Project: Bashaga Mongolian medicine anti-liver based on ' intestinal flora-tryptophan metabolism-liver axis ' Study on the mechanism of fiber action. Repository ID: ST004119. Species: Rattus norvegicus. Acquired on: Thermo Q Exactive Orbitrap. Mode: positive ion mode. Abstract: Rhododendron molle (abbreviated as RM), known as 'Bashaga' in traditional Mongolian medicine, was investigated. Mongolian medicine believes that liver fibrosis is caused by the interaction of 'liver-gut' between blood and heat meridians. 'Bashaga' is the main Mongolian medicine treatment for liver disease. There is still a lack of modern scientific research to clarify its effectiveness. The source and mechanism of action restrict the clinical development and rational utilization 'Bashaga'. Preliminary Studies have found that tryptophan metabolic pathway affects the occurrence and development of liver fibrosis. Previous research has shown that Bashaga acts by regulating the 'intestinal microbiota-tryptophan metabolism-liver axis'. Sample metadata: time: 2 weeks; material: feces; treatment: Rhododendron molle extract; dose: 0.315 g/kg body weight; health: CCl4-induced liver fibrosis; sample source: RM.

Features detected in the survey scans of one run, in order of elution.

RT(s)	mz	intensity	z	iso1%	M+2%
664	621.4690	1.4e6	-	-	-
664	808.5770	1.3e6	1	44	-
664	364.3052	8.1e5	-	-	-
664	414.3035	5.7e5	-	-	-
664	228.2322	4.4e5	-	-	-
664	813.5324	3.9e5	-	-	-
664	383.3668	3.7e5	-	-	-
664	517.3710	2.8e5	-	-	-
664	185.9889	2.5e5	-	-	-
666	386.3626	1.5e6	-	-	-
666	764.5506	1.4e6	1	49	-
666	319.2630	9.5e5	-	-	-
666	369.2612	7.5e5	-	-	-
666	130.1540	6.8e5	-	-	-
666	479.2770	5.9e5	-	-	-
666	481.8229	5.7e5	-	-	-
666	465.3339	5.1e5	-	-	-
666	769.5053	4.9e5	-	-	-
666	284.9107	2.9e5	-	-	-
666	140.9854	2.3e5	-	-	-
666	393.2853	2.1e5	-	-	-
668	461.3624	2.5e6	1	44	-
668	479.8351	1.9e6	2	60	-
668	369.2973	1.8e6	-	-	-
668	200.2470	1.6e6	-	-	-
668	720.5248	1.4e6	1	51	-
668	444.3557	8.6e5	-	-	-
668	445.3681	8.4e5	-	-	-
668	429.3358	5.3e5	-	-	-
671	455.3455	2.4e6	2	50	-
671	457.8225	2.2e6	2	49	-
671	575.4665	1.5e6	1	46	-
671	469.3652	1.3e6	-	-	-
671	676.4984	1.3e6	1	37	-
671	892.6552	1.2e6	1	66	-
671	395.3670	5.6e5	-	-	-
671	149.1326	4.9e5	-	-	-
671	460.2998	4.8e5	-	-	-
671	725.4785	4.0e5	-	-	-
671	681.4539	3.7e5	-	-	-
671	304.2998	2.5e5	-	-	-
671	670.3630	2.1e5	-	-	-
673	435.8097	1.8e6	2	58	-
673	527.3552	1.4e6	-	-	-
673	384.3832	9.8e5	1	30	-
673	632.4732	8.1e5	-	-	-
673	438.2875	6.5e5	-	-	-
673	130.1548	5.3e5	-	-	-
673	777.5752	2.7e5	-	-	-
673	270.3002	2.4e5	-	-	-
673	186.2218	2.2e5	-	-	-
675	421.3096	1.9e6	-	-	-
675	443.3882	1.7e6	-	-	-
675	462.3101	1.3e6	-	-	-
675	809.5553	1.2e6	1	58	-
675	439.3202	1.1e6	-	-	-
675	165.0910	1.0e6	-	-	-
675	440.3271	6.5e5	-	-	-
675	415.3569	6.1e5	-	-	-
677	562.3865	2.1e6	2	61	-
677	564.8647	1.9e6	2	59	-
677	765.5291	1.7e6	-	-	-
677	584.3998	1.6e6	2	62	-
677	200.2281	1.6e6	-	-	-
677	465.3703	1.1e6	1	36	-
677	382.3312	8.6e5	-	-	-
677	587.3805	7.9e5	-	-	-
677	130.1540	7.7e5	-	-	-
677	460.4147	7.1e5	-	-	-
677	357.2785	6.7e5	-	-	-
677	588.4473	6.6e5	-	-	-
677	544.4203	5.2e5	-	-	-
677	584.4218	4.1e5	-	-	-
677	549.3757	4.0e5	-	-	-
677	461.3255	3.5e5	-	-	-
677	301.1256	3.2e5	-	-	-
677	400.3285	3.0e5	-	-	-
677	407.3669	2.8e5	-	-	-
677	132.1019	2.1e5	-	-	-
677	459.8095	2.1e5	-	-	-
677	556.4048	1.9e5	-	-	-
679	540.3741	2.5e6	2	60	-
679	542.8517	2.0e6	2	64	-
679	721.5040	1.3e6	-	-	-
679	401.3416	8.9e5	-	-	-
679	169.1221	4.1e5	-	-	-
679	475.3412	2.9e5	-	-	-
679	123.1170	2.8e5	-	-	-
679	443.8071	2.6e5	-	-	-
679	133.0330	2.1e5	-	-	-
681	296.2946	9.0e5	-	-	-
681	685.4600	5.5e5	-	-	-
681	365.3229	4.0e5	-	-	-
681	200.2683	2.6e5	-	-	-
681	385.3461	2.4e5	-	-	-
681	663.4204	2.3e5	-	-	-
683	518.3608	2.1e6	2	61	-
683	520.8386	2.0e6	-	-	-
683	641.4338	1.9e6	2	69	-
683	498.8254	1.6e6	-	-	-
